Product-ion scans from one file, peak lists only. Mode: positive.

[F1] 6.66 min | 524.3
56.1 : 13
58.4 : 14
91.1 : 100
105.1 : 89
107.0 : 70
124.8 : 14
133.1 : 86
134.3 : 16
221.1 : 19
272.6 : 17
333.2 : 15

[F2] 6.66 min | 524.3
58.2 : 2
59.9 : 3
60.1 : 2
63.5 : 2
91.1 : 3
94.7 : 2
105.3 : 2
133.1 : 9
135.1 : 8
200.1 : 100
215.1 : 18
217.2 : 3
218.1 : 2
284.2 : 18
363.6 : 2
415.6 : 2

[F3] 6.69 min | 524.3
54.2 : 13
82.4 : 13
91.1 : 56
107.0 : 61
111.0 : 16
133.1 : 100
135.1 : 56
200.1 : 88
279.3 : 18
284.2 : 18
411.1 : 17
480.3 : 16

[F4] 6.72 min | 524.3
62.0 : 21
90.1 : 24
91.1 : 54
105.1 : 41
107.0 : 86
133.1 : 100
178.2 : 24
221.1 : 30
224.9 : 22
240.7 : 20
300.1 : 23
333.6 : 28
467.5 : 23

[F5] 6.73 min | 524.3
51.2 : 3
54.7 : 3
58.9 : 3
59.9 : 3
66.3 : 3
133.1 : 5
135.1 : 6
147.3 : 4
200.1 : 100
215.1 : 30
241.1 : 5
284.2 : 16
304.2 : 6
304.3 : 5
368.9 : 4
418.3 : 4

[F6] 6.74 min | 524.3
63.1 : 17
88.8 : 17
91.1 : 36
103.0 : 19
107.0 : 38
118.8 : 18
133.1 : 100
134.2 : 17
135.1 : 23
200.1 : 33
221.1 : 28
233.7 : 18
269.7 : 18
282.0 : 19

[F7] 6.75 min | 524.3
75.5 : 52
77.9 : 40
82.5 : 46
91.1 : 80
99.3 : 43
105.1 : 67
107.0 : 79
115.8 : 42
116.4 : 43
133.1 : 100
221.1 : 56
323.0 : 50

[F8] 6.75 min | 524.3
50.6 : 4
62.1 : 4
65.2 : 5
77.0 : 5
133.1 : 10
149.0 : 5
155.5 : 5
156.0 : 5
157.5 : 5
200.1 : 100
215.1 : 34
268.2 : 6
284.2 : 19
486.9 : 6

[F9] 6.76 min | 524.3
67.4 : 65
70.4 : 45
76.4 : 51
89.4 : 51
91.1 : 84
100.6 : 50
105.1 : 54
107.0 : 52
121.8 : 49
133.1 : 100
135.1 : 58
141.5 : 54
175.8 : 46
200.1 : 60
240.1 : 49
366.8 : 56
371.0 : 59
390.4 : 48

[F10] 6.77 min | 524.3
50.9 : 6
54.6 : 6
155.6 : 5
200.1 : 100
215.1 : 48
284.2 : 9
304.3 : 8
318.8 : 6
401.9 : 7

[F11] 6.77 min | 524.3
55.8 : 23
61.5 : 24
85.7 : 25
91.1 : 56
105.1 : 28
107.0 : 49
125.6 : 27
129.0 : 29
133.1 : 100
151.0 : 27
161.7 : 26
221.1 : 46
283.9 : 27

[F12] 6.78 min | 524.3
66.0 : 61
72.1 : 62
74.2 : 60
78.8 : 66
138.6 : 78
167.0 : 75
200.8 : 65
221.1 : 100
224.0 : 74
246.2 : 93
255.9 : 67
349.0 : 65

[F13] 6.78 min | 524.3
87.2 : 5
106.2 : 6
113.0 : 5
125.9 : 5
133.1 : 6
135.1 : 6
156.8 : 6
182.1 : 5
200.1 : 100
215.1 : 35
284.2 : 8
331.5 : 5
355.6 : 5
487.5 : 7

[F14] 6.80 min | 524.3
110.9 : 6
124.4 : 6
133.1 : 8
161.3 : 6
200.1 : 100
215.1 : 42
284.2 : 8
304.3 : 9
320.4 : 6

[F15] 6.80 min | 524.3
73.8 : 70
88.0 : 62
91.1 : 94
109.3 : 65
133.1 : 96
158.7 : 70
162.8 : 72
221.1 : 100
460.4 : 75
483.9 : 83

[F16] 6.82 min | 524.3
81.3 : 9
98.7 : 6
133.1 : 9
152.2 : 8
200.1 : 100
215.1 : 20
215.1 : 38
216.8 : 7
236.5 : 8
284.2 : 8
353.9 : 8

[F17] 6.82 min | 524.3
52.0 : 74
112.8 : 77
123.4 : 93
221.1 : 98
288.6 : 100
354.5 : 76
472.7 : 82

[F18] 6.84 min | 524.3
74.7 : 7
153.0 : 6
200.1 : 100
215.1 : 34
215.1 : 16
217.0 : 8
237.0 : 9
238.7 : 7
284.2 : 10
501.4 : 8

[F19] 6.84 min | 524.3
53.8 : 59
55.9 : 57
104.0 : 68
105.1 : 100
107.0 : 80
116.6 : 62
133.1 : 68
168.9 : 75
190.9 : 64
401.5 : 67
402.9 : 72

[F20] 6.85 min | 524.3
74.0 : 9
91.5 : 10
151.2 : 10
154.5 : 11
200.1 : 100
215.1 : 68
228.1 : 9
304.2 : 17

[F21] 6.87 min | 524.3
53.0 : 13
68.6 : 12
91.2 : 11
188.6 : 12
200.1 : 82
215.1 : 100
236.0 : 14
265.8 : 13
304.3 : 23
370.3 : 16

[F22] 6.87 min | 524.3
75.8 : 68
84.4 : 89
146.5 : 76
150.9 : 75
151.2 : 76
167.5 : 77
177.4 : 86
221.1 : 84
246.7 : 94
268.0 : 77
362.0 : 83
387.4 : 77
403.0 : 100

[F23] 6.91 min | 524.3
79.2 : 12
86.0 : 15
136.3 : 15
165.1 : 14
200.1 : 28
211.8 : 20
215.1 : 28
215.1 : 100
248.5 : 13
262.8 : 14
304.3 : 17
483.1 : 15
